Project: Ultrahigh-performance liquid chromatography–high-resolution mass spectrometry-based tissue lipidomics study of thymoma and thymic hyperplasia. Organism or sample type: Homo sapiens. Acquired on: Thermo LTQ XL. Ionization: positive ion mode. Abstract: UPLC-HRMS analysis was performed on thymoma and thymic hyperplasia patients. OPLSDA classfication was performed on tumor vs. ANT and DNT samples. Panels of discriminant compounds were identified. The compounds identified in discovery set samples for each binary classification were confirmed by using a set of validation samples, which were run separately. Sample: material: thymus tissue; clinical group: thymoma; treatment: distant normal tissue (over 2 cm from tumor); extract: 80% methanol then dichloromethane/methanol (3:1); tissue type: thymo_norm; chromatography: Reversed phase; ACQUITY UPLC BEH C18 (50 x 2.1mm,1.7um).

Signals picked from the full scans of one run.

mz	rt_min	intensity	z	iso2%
151.096	16.83	4.2e3	-	-
734.735	16.83	4.0e3	-	-
326.268	16.83	3.9e3	-	-
752.710	16.83	3.4e3	-	-
971.739	16.83	2.8e3	-	-
224.956	16.83	2.7e3	-	-
685.201	16.83	2.6e3	-	-
139.049	16.83	2.4e3	-	-
102.869	16.85	3.2e4	-	-
105.872	16.85	2.1e4	-	-
105.983	16.85	8.4e3	-	-
813.691	16.85	7.8e3	1	-
171.185	16.85	7.4e3	-	-
830.791	16.85	6.4e3	-	-
927.793	16.85	5.7e3	-	-
709.511	16.85	3.9e3	-	-
925.764	16.85	3.5e3	-	-
174.127	16.85	3.3e3	-	-
464.371	16.85	3.2e3	-	-
112.050	16.85	2.8e3	-	-
820.767	16.85	2.5e3	-	-
914.813	16.87	4.7e4	1	-
912.797	16.87	1.5e4	1	-
839.707	16.87	6.7e3	1	-
865.722	16.87	5.9e3	-	-
1004.860	16.87	5.7e3	1	-
782.747	16.87	4.2e3	-	-
811.738	16.87	3.1e3	-	-
785.755	16.87	2.6e3	-	-
324.216	16.88	6.2e4	-	-
940.828	16.88	6.9e3	-	-
134.986	16.88	4.9e3	-	-
865.803	16.88	4.1e3	-	-
338.341	16.88	3.7e3	-	-
236.112	16.88	3.6e3	-	-
492.402	16.88	2.7e3	-	-
787.676	16.88	2.6e3	-	-
359.009	16.88	2.5e3	-	-
102.129	16.90	7.2e3	-	-
272.937	16.90	4.0e3	-	-
801.692	16.90	3.8e3	-	-
766.727	16.90	3.2e3	-	-
931.848	16.97	3.1e4	1	-
900.872	16.97	1.5e4	-	-
854.726	16.97	1.0e4	-	-
900.914	16.97	8.7e3	-	-
794.677	16.97	8.3e3	-	-
902.884	16.97	7.3e3	-	-
103.316	16.98	4.3e4	-	-
283.741	16.98	2.5e4	-	-
196.780	16.98	2.3e4	-	-
875.059	16.98	1.0e4	2	-
218.824	16.98	9.4e3	-	-
225.453	16.98	8.4e3	-	-
928.799	16.98	7.7e3	-	-
487.037	16.98	6.5e3	-	-
907.758	16.98	6.2e3	-	-
755.192	16.98	5.3e3	-	-
196.703	16.98	4.9e3	-	-
281.326	16.98	4.9e3	-	-
218.699	17.00	3.4e4	2	-
875.903	17.00	2.2e4	-	-
218.949	17.00	1.8e4	-	-
874.538	17.00	1.5e4	3	-
198.671	17.00	1.4e4	-	-
225.203	17.00	1.3e4	-	-
429.210	17.00	1.2e4	-	-
852.774	17.00	1.1e4	-	-
857.752	17.00	1.1e4	-	-
965.716	17.00	9.9e3	-	-
212.195	17.00	8.7e3	-	-
225.706	17.00	8.6e3	-	-
874.522	17.00	8.2e3	-	-
221.915	17.00	6.9e3	-	-
315.338	17.00	6.6e3	-	-
601.433	17.00	6.3e3	-	-
944.819	17.00	6.2e3	-	-
190.761	17.00	6.0e3	-	-
919.810	17.00	4.5e3	-	-
895.710	17.01	3.9e4	1	-
100.537	17.01	2.5e4	-	-
273.493	17.01	2.3e4	-	-
198.674	17.01	2.1e4	-	-
875.857	17.01	2.1e4	1	-
825.757	17.01	1.7e4	-	-
794.691	17.01	1.5e4	-	-
875.631	17.01	1.2e4	3	-
618.059	17.01	1.1e4	-	-
241.431	17.01	8.8e3	-	-
1051.913	17.01	8.3e3	-	-
874.483	17.01	7.5e3	-	-
198.662	17.01	6.9e3	-	-
877.270	17.01	6.6e3	2	-
839.739	17.01	6.0e3	-	-
905.751	17.03	3.8e4	1	-
782.734	17.03	3.0e4	1	-
902.780	17.03	2.9e4	1	-
956.859	17.03	2.0e4	1	-
848.726	17.03	1.8e4	-	-
198.677	17.03	1.6e4	-	-
